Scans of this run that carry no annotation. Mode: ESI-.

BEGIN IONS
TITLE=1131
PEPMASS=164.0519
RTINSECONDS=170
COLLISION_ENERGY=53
128.0369 100
91.9897 42
101.8159 23
129.7084 20
71.9291 19
130.7364 18
96.6410 18
75.7514 18
56.3663 17
53.7747 16
END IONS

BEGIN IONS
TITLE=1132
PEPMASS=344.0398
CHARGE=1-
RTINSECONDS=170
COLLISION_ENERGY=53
68.9959 100
112.9872 22
160.0452 13
91.9912 8
END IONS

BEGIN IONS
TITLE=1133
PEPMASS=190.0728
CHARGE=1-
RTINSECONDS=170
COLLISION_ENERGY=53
79.9579 100
146.0470 82
91.9890 66
91.9938 62
169.8078 48
80.9660 46
71.0511 41
52.8924 33
END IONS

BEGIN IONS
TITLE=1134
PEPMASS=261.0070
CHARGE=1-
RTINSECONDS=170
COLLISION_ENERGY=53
151.0412 100
109.0306 47
108.0229 17
181.0518 14
124.0178 12
111.0101 12
91.9916 11
261.0081 11
123.0103 9
111.0758 6
END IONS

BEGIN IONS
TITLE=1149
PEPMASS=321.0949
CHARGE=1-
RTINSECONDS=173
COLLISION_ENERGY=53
160.0451 100
91.9930 90
79.9578 78
199.1600 27
112.9750 26
245.9238 25
116.9259 24
END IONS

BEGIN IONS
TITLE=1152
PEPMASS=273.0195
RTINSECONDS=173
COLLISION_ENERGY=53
68.9957 100
134.0385 90
133.0307 64
193.0516 46
178.0283 46
89.0249 38
149.0621 25
112.9873 24
137.0258 12
79.9578 10
END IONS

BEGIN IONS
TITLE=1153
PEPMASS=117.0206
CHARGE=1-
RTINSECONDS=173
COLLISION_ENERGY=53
59.0137 100
91.9888 14
90.6969 13
80.9429 11
70.3769 11
59.7007 10
END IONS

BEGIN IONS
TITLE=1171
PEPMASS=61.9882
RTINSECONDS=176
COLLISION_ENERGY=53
61.9883 100
END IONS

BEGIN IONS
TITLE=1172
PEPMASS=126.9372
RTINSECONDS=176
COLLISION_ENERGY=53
82.9466 100
91.9899 9
96.8783 5
98.9176 5
80.0171 5
83.0818 4
END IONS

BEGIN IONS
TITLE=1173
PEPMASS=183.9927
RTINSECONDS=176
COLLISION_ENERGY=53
68.9958 100
69.9992 58
113.9903 22
112.9870 10
91.9912 5
END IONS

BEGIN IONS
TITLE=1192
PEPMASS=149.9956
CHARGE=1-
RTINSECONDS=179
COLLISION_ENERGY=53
149.9954 100
106.0057 21
91.9903 19
52.0699 12
55.9443 10
END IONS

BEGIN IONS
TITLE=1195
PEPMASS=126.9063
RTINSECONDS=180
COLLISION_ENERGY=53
126.9065 100
82.9467 7
91.9914 1
END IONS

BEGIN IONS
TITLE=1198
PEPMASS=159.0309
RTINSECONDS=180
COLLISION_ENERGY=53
57.0345 100
91.9930 89
159.0319 44
85.0300 29
132.1441 26
END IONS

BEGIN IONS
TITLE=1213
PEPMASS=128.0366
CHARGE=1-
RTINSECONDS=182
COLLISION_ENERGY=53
128.0368 100
123.8783 5
70.0537 5
111.0704 5
73.9678 5
91.0759 5
END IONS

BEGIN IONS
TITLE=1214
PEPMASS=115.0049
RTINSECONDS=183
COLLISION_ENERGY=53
91.9907 100
71.0142 94
89.9118 33
85.9538 32
75.9217 31
END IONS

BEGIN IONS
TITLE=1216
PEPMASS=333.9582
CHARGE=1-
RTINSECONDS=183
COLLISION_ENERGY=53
126.9065 100
END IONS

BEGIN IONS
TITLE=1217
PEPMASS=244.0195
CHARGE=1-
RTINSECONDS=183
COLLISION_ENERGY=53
162.0576 100
118.0313 52
147.0341 47
160.0422 29
99.9270 29
120.0464 26
206.0479 25
134.0623 16
132.0469 16
156.8360 11
END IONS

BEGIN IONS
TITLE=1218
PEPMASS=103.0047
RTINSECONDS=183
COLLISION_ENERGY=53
59.0138 100
91.9908 8
57.0346 7
53.9824 6
END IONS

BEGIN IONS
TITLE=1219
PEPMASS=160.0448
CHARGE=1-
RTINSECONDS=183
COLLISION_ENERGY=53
160.0410 100
98.5629 71
62.4082 67
71.3479 64
88.2673 63
54.6399 54
51.9775 47
END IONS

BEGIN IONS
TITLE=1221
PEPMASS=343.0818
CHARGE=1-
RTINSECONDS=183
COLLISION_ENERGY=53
79.9577 100
110.9771 94
95.9532 18
91.9893 11
266.0182 7
126.9065 7
58.0374 6
65.0528 5
END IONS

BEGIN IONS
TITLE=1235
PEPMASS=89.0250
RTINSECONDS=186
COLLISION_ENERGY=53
89.0251 100
71.0140 3
87.0095 3
END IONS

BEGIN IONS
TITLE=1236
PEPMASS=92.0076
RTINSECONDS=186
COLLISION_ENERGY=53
75.3949 100
63.1686 96
64.9671 92
66.5503 91
52.4874 84
54.4795 82
53.9687 82
END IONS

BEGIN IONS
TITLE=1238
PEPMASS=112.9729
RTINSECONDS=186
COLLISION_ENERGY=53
68.9958 100
81.9537 6
112.9734 6
END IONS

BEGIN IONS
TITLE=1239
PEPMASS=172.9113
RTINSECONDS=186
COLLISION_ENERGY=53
126.9066 100
74.4473 13
158.7687 11
57.6278 9
51.9755 8
END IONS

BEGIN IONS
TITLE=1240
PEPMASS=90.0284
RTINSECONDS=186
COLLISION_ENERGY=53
90.0284 100
81.6734 12
82.2039 11
58.9239 11
END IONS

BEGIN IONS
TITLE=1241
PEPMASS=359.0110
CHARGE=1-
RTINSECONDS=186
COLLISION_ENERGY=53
126.9065 100
91.9895 16
172.2779 5
356.4584 4
193.5723 4
85.1587 4
END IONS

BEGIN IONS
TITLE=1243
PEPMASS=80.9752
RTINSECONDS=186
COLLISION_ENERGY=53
71.8187 100
58.0670 95
52.3004 84
50.8508 72
END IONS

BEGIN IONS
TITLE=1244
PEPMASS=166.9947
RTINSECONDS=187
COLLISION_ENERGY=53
68.9958 100
123.2902 17
55.7698 16
85.3521 16
90.8190 15
67.9800 15
142.2300 15
116.3020 14
76.4656 14
62.4307 14
END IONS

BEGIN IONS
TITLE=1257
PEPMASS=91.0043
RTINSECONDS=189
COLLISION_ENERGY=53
53.5316 100
END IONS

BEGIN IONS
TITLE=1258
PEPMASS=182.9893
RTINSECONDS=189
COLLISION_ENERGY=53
68.9959 100
112.9871 27
END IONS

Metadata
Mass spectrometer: Thermo Q Exactive Orbitrap
Preparation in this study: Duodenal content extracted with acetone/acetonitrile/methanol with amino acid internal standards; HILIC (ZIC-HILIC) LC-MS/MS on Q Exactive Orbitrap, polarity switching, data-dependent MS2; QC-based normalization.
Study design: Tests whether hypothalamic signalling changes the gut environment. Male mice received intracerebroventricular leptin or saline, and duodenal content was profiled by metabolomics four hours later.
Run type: pooled QC
Run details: chromatography: HILIC; Merck SeQuant ZIC-HILIC (150 x 2.1 mm, 5 µm); material: Duodenum; sample source: Quality Control
Title: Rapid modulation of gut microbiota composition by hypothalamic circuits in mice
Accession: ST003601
